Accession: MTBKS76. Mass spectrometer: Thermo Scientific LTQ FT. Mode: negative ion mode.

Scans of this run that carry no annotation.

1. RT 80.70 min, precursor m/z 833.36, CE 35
599.32:999 589.86:327 600.42:301 591.99:101 591.12:54 462.87:30 611.75:27 460.82:18 340.75:17

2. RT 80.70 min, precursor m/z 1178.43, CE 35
668.07:999 709.92:683 669.10:205 524.96:186 506.99:180 711.06:154 464.98:141 608.02:114 727.89:57 625.57:53 1153.61:50 508.04:37 466.14:35 405.10:24 524.28:23 422.82:21 506.33:20 446.99:17 609.04:16 626.43:12 525.87:12

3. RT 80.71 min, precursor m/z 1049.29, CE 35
709.90:999 668.09:827 727.75:214 524.77:162 506.94:121 465.15:81 608.26:70 669.18:59 710.97:55 625.77:43 422.62:37 1021.98:23 969.25:18 828.90:18 803.27:14 969.94:14 1030.63:13 321.18:13 321.87:12 525.66:11

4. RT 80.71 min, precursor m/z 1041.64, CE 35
857.24:999 631.13:991 545.19:44 587.25:41 452.18:10 370.12:10 404.12:10

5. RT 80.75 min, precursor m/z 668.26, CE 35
446.94:999 261.94:815 405.13:275 626.12:258 465.10:240 448.02:143 202.04:134 303.99:125 608.82:82 244.10:76 610.76:62 608.00:61 263.02:44 627.06:40 321.93:35 219.91:34 398.98:33 387.06:28 622.96:27 406.17:25 650.01:22 466.24:20 275.97:20 400.80:19 616.48:19 532.46:18 624.11:16 366.14:15 367.16:11

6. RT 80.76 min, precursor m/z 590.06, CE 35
448.85:999 304.03:806 531.86:714 206.94:635 532.94:163 449.91:150 305.13:119 545.88:53 208.12:40 218.97:36 370.08:34 367.94:33 365.91:31 347.94:30 349.04:15 366.68:14 545.22:13 368.88:12 489.65:11 343.91:11 522.92:11 371.82:11

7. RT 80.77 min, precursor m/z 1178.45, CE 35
668.08:999 709.97:623 524.88:199 669.22:172 506.91:164 465.09:146 711.09:115 608.14:91 625.75:57 727.72:49 507.91:31 422.69:27 405.11:26 466.20:20 728.66:13 526.18:10

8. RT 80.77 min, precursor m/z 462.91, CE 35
404.89:999 404.19:219 405.89:147 218.92:73 220.92:56 403.01:50 162.91:24 160.92:22 461.32:15

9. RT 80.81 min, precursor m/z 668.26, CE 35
447.03:999 262.01:780 405.08:352 465.05:272 626.09:266 448.02:163 202.04:154 610.66:121 303.81:114 608.68:90 244.02:80 263.16:75 399.10:66 627.05:58 321.91:51 608.00:43 466.06:39 219.93:30 304.85:28 649.46:27 611.66:24 276.21:18 621.95:18 650.23:17 317.34:16 406.19:15 423.00:15 609.63:14 419.67:14 200.07:11 598.75:11 624.37:11 444.96:10 323.08:10

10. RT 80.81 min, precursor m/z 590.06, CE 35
448.83:999 304.05:944 206.92:696 531.93:696 532.94:250 305.09:166 449.90:135 208.04:102 545.71:53 368.01:45 348.12:32 487.66:31 218.73:27 369.84:27 275.05:26 368.92:24 491.90:22 529.92:19 366.14:17 523.01:16 527.99:14 347.49:14 502.86:13 341.93:12 533.89:12 391.02:11 407.14:11 370.69:11 399.64:10

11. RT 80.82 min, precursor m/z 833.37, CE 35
599.31:999 600.34:287 589.81:221 591.95:124 590.86:39 460.83:19 775.41:18 462.94:18 613.67:13 776.30:11

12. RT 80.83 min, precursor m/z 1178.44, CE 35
668.06:999 709.95:641 507.02:221 669.09:188 524.78:170 465.07:151 711.05:121 608.04:79 727.93:65 507.98:40 625.80:37 422.77:33 609.15:27 405.17:27 525.92:26 466.19:21 447.09:19 626.86:13 728.86:12

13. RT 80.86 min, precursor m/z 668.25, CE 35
446.99:999 262.08:698 626.13:291 465.06:290 405.01:249 608.46:240 447.93:157 202.03:136 244.00:118 303.92:106 610.79:105 611.80:71 466.14:55 609.61:40 627.13:39 276.11:35 406.28:34 305.03:32 357.11:27 321.89:25 386.94:24 263.03:24 220.10:22 648.68:20 307.00:19 344.63:19 598.77:17 398.95:17 666.08:16 444.92:13 477.62:12 401.97:12 403.08:12 460.80:11 318.82:11 443.97:10

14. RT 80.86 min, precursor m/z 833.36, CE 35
599.34:999 600.34:302 589.92:224 591.96:89 590.91:35 462.78:31 611.87:22 460.72:20 340.97:18 774.75:14 775.51:14

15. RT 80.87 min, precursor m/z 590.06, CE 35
448.88:999 304.05:664 531.98:629 207.02:534 532.90:181 449.92:154 304.94:78 208.08:62 347.93:60 531.29:46 533.94:44 490.75:26 390.78:22 368.06:22 218.91:22 366.21:21 370.03:18 491.79:17 522.83:16 343.90:11 369.41:11 415.03:10 380.79:10

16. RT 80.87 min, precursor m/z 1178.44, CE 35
668.11:999 710.01:612 524.80:217 506.91:208 669.19:203 465.09:167 608.08:108 711.02:98 508.09:48 727.66:37 625.84:36 608.92:35 525.80:34 422.79:26 447.03:25 728.42:23 404.97:22 1159.96:18 466.11:14 1077.41:12 828.98:10

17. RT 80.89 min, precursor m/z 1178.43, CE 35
668.09:999 709.95:684 524.77:223 506.92:205 669.22:190 710.98:138 465.04:137 608.10:89 727.76:68 625.66:47 422.66:31 508.05:30 609.10:30 525.88:28 466.22:23 447.08:21 1078.10:18 1120.62:14

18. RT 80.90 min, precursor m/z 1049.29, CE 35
710.00:999 668.07:815 524.79:192 727.78:188 506.90:170 465.07:68 625.65:56 608.00:43 711.02:36 828.71:36 668.98:29 422.70:28 1003.02:26 321.79:20 969.21:19

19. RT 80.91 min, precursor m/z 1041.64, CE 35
631.19:999 857.29:969 545.25:31 587.28:30 404.17:20 452.17:11

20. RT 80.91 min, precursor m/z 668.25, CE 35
447.05:999 262.11:850 608.63:548 610.68:441 626.08:374 464.98:370 448.08:299 405.02:270 202.10:171 303.86:133 244.00:116 609.55:107 322.01:102 627.10:80 611.79:75 263.08:55 466.12:50 306.81:49 220.12:45 304.95:43 650.34:40 477.60:36 399.03:33 598.89:32 623.91:30 478.92:25 268.97:25 261.43:25 406.17:23 344.90:23 446.19:23 631.12:22 203.06:21 423.17:19 635.85:18 600.66:17

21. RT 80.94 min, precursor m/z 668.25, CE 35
446.97:999 262.02:797 626.06:309 405.00:297 610.74:287 608.59:284 465.04:281 448.03:171 202.05:150 609.74:92 611.84:74 243.96:71 465.97:71 303.79:69 627.14:67 304.89:53 321.90:45 477.81:37 387.08:36 401.97:36 263.10:34 406.03:31 345.22:28 307.10:24 321.16:22 219.98:22 398.94:22 650.00:22 504.73:21 318.97:21 366.05:19 425.77:19 400.06:15 478.78:14 443.87:14 635.06:14

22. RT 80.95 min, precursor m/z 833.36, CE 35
599.31:999 600.43:262 589.91:117 591.99:66 590.96:30 772.95:17 340.74:15 460.88:13 775.02:12 462.79:11

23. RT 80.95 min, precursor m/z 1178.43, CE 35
668.09:999 709.98:645 507.00:196 524.78:183 669.05:182 464.98:152 710.97:117 608.12:87 625.92:49 727.97:41 525.82:34 422.82:34 447.11:27 405.13:24 466.01:19 609.07:16 508.04:14 729.17:13

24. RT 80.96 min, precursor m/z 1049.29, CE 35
710.00:999 668.18:882 524.83:257 727.94:225 506.89:137 465.09:120 709.40:101 625.80:90 669.24:69 710.98:40 828.84:32 608.32:28 422.83:25 888.09:20 321.86:18 547.80:12 969.07:12 607.64:11 404.98:10

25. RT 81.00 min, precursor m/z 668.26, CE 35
447.01:999 262.02:720 608.59:487 610.79:375 626.08:353 465.09:336 405.08:284 202.01:192 609.68:158 448.14:153 244.01:145 303.88:126 611.82:105 627.24:79 406.01:69 466.02:60 306.78:54 219.87:49 650.10:48 202.91:44 445.55:43 321.74:40 262.95:35 245.09:30 598.49:29 433.82:26 560.83:23 399.00:23 252.00:22 599.77:20 387.09:20 504.06:20 304.93:19 648.66:19 323.03:19 623.96:17

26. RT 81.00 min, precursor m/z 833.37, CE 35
599.26:999 600.36:332 589.87:136 591.79:49 590.92:20 773.82:19 462.91:17 775.06:15 340.95:13

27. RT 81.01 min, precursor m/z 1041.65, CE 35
631.19:999 857.24:953 587.28:60 545.27:29 404.15:25

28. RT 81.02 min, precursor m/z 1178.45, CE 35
668.03:999 709.96:542 524.75:227 669.00:207 506.94:206 711.00:136 465.08:133 608.16:114 727.74:67 625.80:57 709.34:38 507.85:34 446.99:29 525.88:29 728.76:23 422.91:23 405.13:17 1121.57:10

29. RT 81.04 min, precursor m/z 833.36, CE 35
599.32:999 600.41:287 589.83:124 591.88:49 590.90:37 340.93:20 462.89:17 461.00:15 773.82:15 772.94:14

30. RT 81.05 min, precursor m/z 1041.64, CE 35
631.20:999 857.18:960 545.35:36 587.31:33 404.18:23 452.16:19 1024.41:18 370.06:13

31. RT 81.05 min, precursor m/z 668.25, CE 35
447.08:999 262.00:694 608.74:419 610.74:378 405.19:356 465.04:298 626.18:246 610.07:146 303.91:133 448.05:122 201.94:122 611.83:118 244.12:107 627.30:59 263.13:54 607.97:46 650.06:44 321.83:44 399.03:40 401.98:39 276.07:32 446.06:31 406.32:28 307.01:27 466.09:27 255.86:22 400.81:21 304.90:19 403.77:18 623.00:18 477.64:17 504.84:17 624.61:16 448.82:15 310.03:15 345.12:15

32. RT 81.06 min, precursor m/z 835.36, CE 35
599.28:999 600.32:321 601.30:71 591.95:70 589.87:28 602.37:27 591.15:20 340.75:11

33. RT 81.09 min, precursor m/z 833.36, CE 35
599.30:999 600.23:346 589.86:156 591.83:73 590.86:25 773.82:16 460.56:16 340.81:14 611.55:12 600.84:11

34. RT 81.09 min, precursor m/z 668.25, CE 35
447.00:999 262.03:701 610.79:555 608.81:398 405.07:294 465.06:256 626.04:214 611.75:157 608.15:144 202.03:121 609.71:109 447.96:103 244.06:102 303.86:100 405.98:86 627.09:75 276.10:46 399.17:42 466.07:41 263.01:41 649.96:41 321.90:32 477.87:29 306.90:29 624.81:27 623.83:25 444.66:24 428.40:22 600.09:21 219.92:20 478.67:19 344.89:18 539.95:17 598.78:16 400.11:16 500.94:16

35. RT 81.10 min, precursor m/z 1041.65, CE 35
631.19:999 857.19:940 587.24:49 545.21:42 404.13:19

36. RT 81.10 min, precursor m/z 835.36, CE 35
599.29:999 600.29:402 592.01:69 601.27:54 589.95:33 462.89:21 602.31:12 590.96:12 342.75:10

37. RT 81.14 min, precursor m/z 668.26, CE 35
447.05:999 261.99:729 608.65:446 610.74:366 405.04:352 465.09:251 626.07:200 448.11:184 201.94:150 609.74:146 611.83:122 303.92:96 244.09:92 321.81:85 465.99:61 305.03:55 626.95:46 276.08:32 406.12:32 399.20:29 598.71:26 507.13:25 263.07:25 633.89:23 433.86:21 648.66:20 504.78:20 345.19:20 219.85:19 400.99:19 306.99:18 625.11:17 623.72:17 203.02:16 372.93:15 370.01:15

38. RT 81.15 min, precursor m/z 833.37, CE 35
599.32:999 600.36:376 589.98:134 592.06:48 591.15:39 340.85:19 462.94:16 774.96:15

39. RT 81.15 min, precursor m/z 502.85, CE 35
444.75:999 442.78:581 318.82:245 316.84:222 445.69:158 260.86:118 443.79:97 458.72:93 258.91:92 456.70:51 280.87:47 282.81:40 317.98:33 446.85:17 319.89:16 459.66:13

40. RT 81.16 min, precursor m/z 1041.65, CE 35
857.26:999 631.18:964 545.22:48 587.22:38 404.18:20 452.29:11
